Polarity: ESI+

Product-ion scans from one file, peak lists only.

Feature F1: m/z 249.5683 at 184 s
56.9656 6,
79.0217 100,
92.0293 6,
180.9852 7,
187.0011 15,
188.9250 6,
188.9964 10

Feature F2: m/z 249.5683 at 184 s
79.0216 100,
180.9842 13,
187.0013 17,
188.9971 20

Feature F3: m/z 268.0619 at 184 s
203.0663 9,
215.1255 5,
217.1226 6,
231.0747 7,
235.1330 6,
242.0731 14,
250.0709 6,
253.1435 16,
263.1278 27,
264.1320 5,
268.0620 100

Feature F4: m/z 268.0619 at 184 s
79.0218 100,
116.0053 30

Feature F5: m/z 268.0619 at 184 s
79.0216 100,
116.0051 21

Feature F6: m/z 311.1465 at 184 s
311.1466 100

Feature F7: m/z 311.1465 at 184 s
311.1467 100

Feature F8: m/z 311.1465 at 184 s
209.9645 8,
311.1460 100

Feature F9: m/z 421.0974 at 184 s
241.0520 100,
283.0624 69,
343.0841 35

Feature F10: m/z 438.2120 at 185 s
438.2115 100

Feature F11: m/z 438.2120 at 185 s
70.0657 100,
438.2117 52

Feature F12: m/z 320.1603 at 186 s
320.1602 100

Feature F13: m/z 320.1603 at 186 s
84.9601 65,
102.9707 10,
162.9738 28,
163.9769 12,
172.1080 71,
180.9842 100,
181.9875 44,
182.9804 14,
198.9944 23,
199.9979 9,
240.9880 21,
241.9907 38,
242.9817 10,
320.1600 42

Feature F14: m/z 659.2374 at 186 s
265.1071 17,
388.1027 81,
389.1029 14,
401.1597 43,
402.1632 10,
419.1703 46,
420.1738 12,
497.1843 69,
498.1877 19,
598.2499 100,
599.2530 30,
603.2053 61,
604.2086 19,
659.2374 22

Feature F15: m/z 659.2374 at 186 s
79.0217 100,
92.0278 7,
167.0706 13,
173.0599 18,
205.0862 28,
217.0861 15,
265.1064 29,
401.1562 7

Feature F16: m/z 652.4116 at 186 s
652.4117 100

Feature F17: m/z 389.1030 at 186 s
359.0998 100,
389.1030 13

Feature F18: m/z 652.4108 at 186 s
89.0596 83,
92.0285 100

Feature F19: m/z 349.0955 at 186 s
349.0956 100

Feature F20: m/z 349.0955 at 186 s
79.0217 50,
92.0296 100,
310.0885 79

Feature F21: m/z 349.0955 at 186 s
92.0279 100,
310.0880 53

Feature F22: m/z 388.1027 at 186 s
205.0859 6,
265.1071 21,
266.1113 3,
388.1027 100

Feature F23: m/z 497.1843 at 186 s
79.0218 93,
81.0339 18,
92.0286 30,
145.0651 23,
167.0709 53,
173.0596 69,
190.0621 32,
205.0862 100,
217.0862 45,
235.0966 30,
265.1078 29,
383.1505 15,
401.1577 15

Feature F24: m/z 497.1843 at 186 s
79.0218 88,
167.0705 71,
173.0598 66,
205.0860 100,
217.0866 36,
265.1078 50,
401.1606 28,
418.9888 30

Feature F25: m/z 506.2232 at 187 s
303.0823 67,
506.2232 100

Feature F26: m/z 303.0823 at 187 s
303.0823 100

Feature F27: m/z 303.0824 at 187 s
303.0824 100

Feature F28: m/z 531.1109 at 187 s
92.0285 54,
531.1084 100

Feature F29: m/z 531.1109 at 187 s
92.0273 100,
531.1086 88

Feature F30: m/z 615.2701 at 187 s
585.2593 100,
586.2626 38,
587.2659 9,
615.2701 80

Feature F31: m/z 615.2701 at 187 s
92.0259 11,
92.0316 6,
123.0440 11,
151.0391 21,
174.0916 8,
217.0862 17,
229.0858 21,
247.0972 11,
463.2200 11,
615.2695 100

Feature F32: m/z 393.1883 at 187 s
92.0293 25,
393.1886 100

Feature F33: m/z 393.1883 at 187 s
393.1876 100

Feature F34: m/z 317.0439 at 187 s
194.1176 10,
317.0439 100

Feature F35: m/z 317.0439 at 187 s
79.0217 77,
117.0336 5,
135.0442 15,
145.0284 12,
163.0389 100,
164.0423 10,
211.0281 10,
227.0228 14,
237.0070 7,
255.0174 13,
273.0278 8,
287.0258 22,
297.0100 8,
315.0207 42

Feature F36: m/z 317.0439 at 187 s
79.0217 82,
117.0334 10,
135.0441 22,
145.0287 13,
163.0389 100,
164.0423 9,
211.0277 16,
227.0224 21,
237.0067 9,
255.0175 17,
273.0276 10,
287.0257 21,
297.0097 8,
315.0208 39

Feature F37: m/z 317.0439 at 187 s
79.0217 77,
117.0335 8,
135.0443 21,
145.0284 12,
163.0390 100,
164.0421 11,
211.0270 16,
227.0229 19,
237.0070 10,
255.0178 18,
273.0282 7,
287.0255 18,
297.0111 8,
315.0201 38

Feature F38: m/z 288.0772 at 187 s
69.0341 35,
92.0255 36,
97.0286 42,
237.0288 36,
249.0703 100,
258.0744 69

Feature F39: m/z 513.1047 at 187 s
234.9904 100

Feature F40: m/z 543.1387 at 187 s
269.5835 86,
543.1387 100

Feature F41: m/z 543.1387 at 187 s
92.0294 81,
497.1335 100

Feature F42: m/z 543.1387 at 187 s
497.1329 100

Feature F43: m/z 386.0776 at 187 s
386.0776 100

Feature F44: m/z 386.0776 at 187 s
85.0290 38,
347.0758 74,
356.0754 100,
356.5782 41

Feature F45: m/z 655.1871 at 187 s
655.1873 100

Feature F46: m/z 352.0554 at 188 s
347.0754 44,
352.0554 100

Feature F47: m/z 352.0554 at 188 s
79.0216 100,
92.0295 28,
246.9383 38,
273.9257 93,
291.9369 35,
313.0487 65,
323.9452 28,
347.0771 39

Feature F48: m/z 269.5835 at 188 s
269.5835 100

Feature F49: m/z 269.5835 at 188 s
62.0192 100,
63.0269 42,
79.0219 42,
92.0275 45,
209.9649 90,
227.9757 84

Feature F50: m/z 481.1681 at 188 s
92.0286 9,
481.1686 100

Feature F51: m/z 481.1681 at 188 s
481.1665 100

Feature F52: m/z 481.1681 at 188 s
481.1670 100

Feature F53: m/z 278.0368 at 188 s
163.0387 100,
164.0420 10,
179.0336 2,
181.0493 29,
182.0527 3,
241.0504 7,
248.0352 3,
276.0211 6,
278.0368 29

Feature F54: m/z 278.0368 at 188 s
79.0217 50,
89.0390 6,
117.0336 9,
135.0441 14,
145.0285 9,
163.0390 100,
164.0423 11,
211.0269 12,
227.0228 22,
237.0083 10,
245.0332 7,
255.0171 14,
273.0286 7

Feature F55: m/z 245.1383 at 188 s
84.9602 84,
88.9533 11,
102.9706 10,
157.0111 14,
162.9738 28,
166.9957 14,
180.9844 100,
184.9785 15,
185.0061 41,
185.9651 6,
189.0559 11,
198.9945 15

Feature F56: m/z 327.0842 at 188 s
288.0772 100,
289.0785 13,
296.0636 12,
327.0842 29

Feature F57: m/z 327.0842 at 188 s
92.0268 24,
97.0283 33,
98.9841 41,
249.0690 100,
258.0746 61,
288.0754 23

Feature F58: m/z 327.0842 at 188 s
92.0280 75,
98.9844 100,
258.0741 78

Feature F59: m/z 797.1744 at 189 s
303.0861 34,
304.0893 4,
456.0637 14,
457.0710 35,
521.1073 23,
522.1110 5,
671.2333 11,
672.2374 5,
736.1866 100,
737.1895 38,
759.1230 19,
760.1246 6,
795.1587 21,
797.1744 35

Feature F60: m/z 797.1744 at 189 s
92.0298 32,
139.0392 25,
249.0542 26,
277.0499 22,
295.0601 27,
323.0544 100,
521.1075 36

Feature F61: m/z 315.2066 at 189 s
315.1686 1,
315.2067 100,
315.2450 1

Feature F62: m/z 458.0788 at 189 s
163.0387 51,
181.0493 15,
278.0368 15,
317.0438 18,
361.0915 96,
362.0948 20,
376.1027 13,
378.1182 22,
383.0733 18,
393.0346 13,
437.0901 21,
439.1056 100,
440.1088 23,
458.0790 22

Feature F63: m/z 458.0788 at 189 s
79.0217 47,
135.0440 11,
145.0284 9,
163.0389 100,
164.0423 8,
211.0278 13,
227.0228 10,
237.0067 9,
255.0172 13,
273.0279 10,
315.0211 7,
399.0398 6,
417.0489 16,
435.0613 5

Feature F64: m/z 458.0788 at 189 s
79.0217 49,
135.0440 9,
145.0283 8,
163.0390 100,
164.0423 8,
211.0279 12,
227.0228 8,
237.0068 9,
255.0176 14,
273.0275 9,
315.0208 6,
399.0388 6,
417.0492 17,
435.0601 5

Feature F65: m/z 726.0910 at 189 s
356.0666 76,
357.0662 6,
364.0527 12,
395.0738 100,
396.0731 18,
466.2072 4,
614.1390 13,
615.1445 4,
617.1474 58,
618.1503 19,
619.1542 4,
649.0840 7,
717.1439 8,
726.0911 31

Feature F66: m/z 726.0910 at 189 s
358.9846 30,
375.9856 100,
376.9942 38,
399.9882 34,
502.0172 74

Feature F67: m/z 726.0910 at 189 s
375.9884 100,
502.0191 60

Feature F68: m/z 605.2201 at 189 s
92.0276 100

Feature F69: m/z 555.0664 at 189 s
163.0387 53,
278.0368 15,
317.0438 19,
356.0478 7,
361.0915 100,
362.0948 20,
374.0867 8,
376.1027 13,
378.1182 23,
381.0578 8,
393.0346 14,
471.0488 8,
534.0510 11,
555.0665 21

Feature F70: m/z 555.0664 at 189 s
193.0174 19,
209.0117 6,
211.0278 82,
229.0387 34,
237.0071 31,
255.0174 77,
271.0318 18,
273.0277 37,
297.0100 28,
315.0210 100,
333.0316 19,
375.0239 20,
417.0493 16,
477.0531 34

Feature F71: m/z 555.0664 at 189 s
92.0294 8,
193.0171 16,
211.0276 85,
229.0384 25,
237.0068 32,
255.0173 74,
271.0313 21,
273.0276 39,
297.0092 24,
315.0206 100,
333.0317 20,
375.0250 18,
417.0482 14,
477.0515 27

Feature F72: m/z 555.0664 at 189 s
92.0259 12,
193.0171 17,
211.0277 78,
229.0379 31,
237.0063 36,
255.0172 87,
271.0302 24,
273.0277 46,
297.0104 21,
315.0208 100,
333.0319 19,
375.0219 19,
417.0488 14,
477.0542 30

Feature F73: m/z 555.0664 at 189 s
193.0173 19,
211.0275 100,
229.0383 32,
237.0067 51,
255.0173 98,
271.0303 17,
273.0280 42,
297.0111 28,
315.0209 91,
333.0313 23,
417.0484 19,
477.0507 30

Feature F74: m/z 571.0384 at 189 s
61.0114 14,
79.0216 6,
224.9846 5,
252.9800 11,
266.9771 13,
267.9853 7,
268.9932 14,
270.9912 9,
284.9883 10,
294.9711 6,
312.9825 100,
330.9932 40,
390.9952 10,
493.0195 6

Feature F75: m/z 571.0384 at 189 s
61.0113 14,
206.9736 4,
224.9845 6,
226.9984 4,
252.9797 12,
266.9776 12,
267.9842 9,
268.9932 12,
270.9910 8,
284.9880 10,
312.9825 100,
330.9929 38,
390.9954 10,
493.0178 6

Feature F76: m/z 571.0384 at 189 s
61.0113 12,
150.9509 5,
163.0390 6,
252.9801 11,
266.9774 13,
267.9854 7,
268.9931 12,
270.9901 9,
284.9868 10,
294.9726 5,
312.9825 100,
330.9930 39,
390.9984 12,
493.0208 7

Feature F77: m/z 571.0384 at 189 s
61.0113 12,
92.0281 8,
252.9798 13,
266.9771 10,
267.9850 9,
268.9933 13,
270.9895 8,
312.9823 100,
330.9931 38

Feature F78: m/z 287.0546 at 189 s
92.0297 2,
287.0547 100

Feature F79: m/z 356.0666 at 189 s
337.5731 11,
356.0666 100

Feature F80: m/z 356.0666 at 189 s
79.0215 13,
92.0255 12,
92.0314 10,
98.9754 9,
219.0174 14,
237.0271 25,
287.0546 100,
288.0577 14,
317.0601 27,
326.0651 19,
347.0656 14

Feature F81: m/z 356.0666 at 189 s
79.0216 11,
98.9755 8,
219.0172 12,
237.0278 16,
287.0548 100,
288.0584 13,
317.0602 17,
326.0662 15,
347.0638 12

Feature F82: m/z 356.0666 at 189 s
92.0286 78,
287.0547 100

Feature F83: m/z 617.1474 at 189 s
331.1004 89,
617.1480 100

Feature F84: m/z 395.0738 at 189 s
356.0666 76,
357.0662 6,
364.0527 12,
395.0738 100

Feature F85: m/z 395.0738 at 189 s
79.0217 17,
83.0495 4,
85.0288 5,
98.9753 6,
111.0443 4,
219.0171 11,
237.0282 17,
287.0549 100,
288.0590 13,
317.0596 29,
326.0654 21,
347.0662 10,
356.0663 13,
361.0227 13

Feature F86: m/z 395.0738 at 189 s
79.0217 15,
85.0287 5,
98.9756 5,
111.0440 6,
203.0220 5,
219.0176 14,
237.0277 22,
287.0546 100,
288.0575 14,
317.0602 33,
326.0647 20,
347.0638 12,
356.0655 14,
361.0234 12

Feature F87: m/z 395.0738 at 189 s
79.0215 25,
92.0289 39,
237.0277 24,
287.0548 100,
317.0580 43,
326.0636 29,
361.0222 20

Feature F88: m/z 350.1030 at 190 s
211.0961 16,
350.1030 100

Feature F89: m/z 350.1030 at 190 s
133.0645 44,
154.9857 29,
161.0598 100,
192.9107 28,
237.0282 37,
248.9009 33,
302.0907 60

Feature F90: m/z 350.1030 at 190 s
92.0259 100,
266.9113 75

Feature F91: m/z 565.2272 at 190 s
565.2272 100
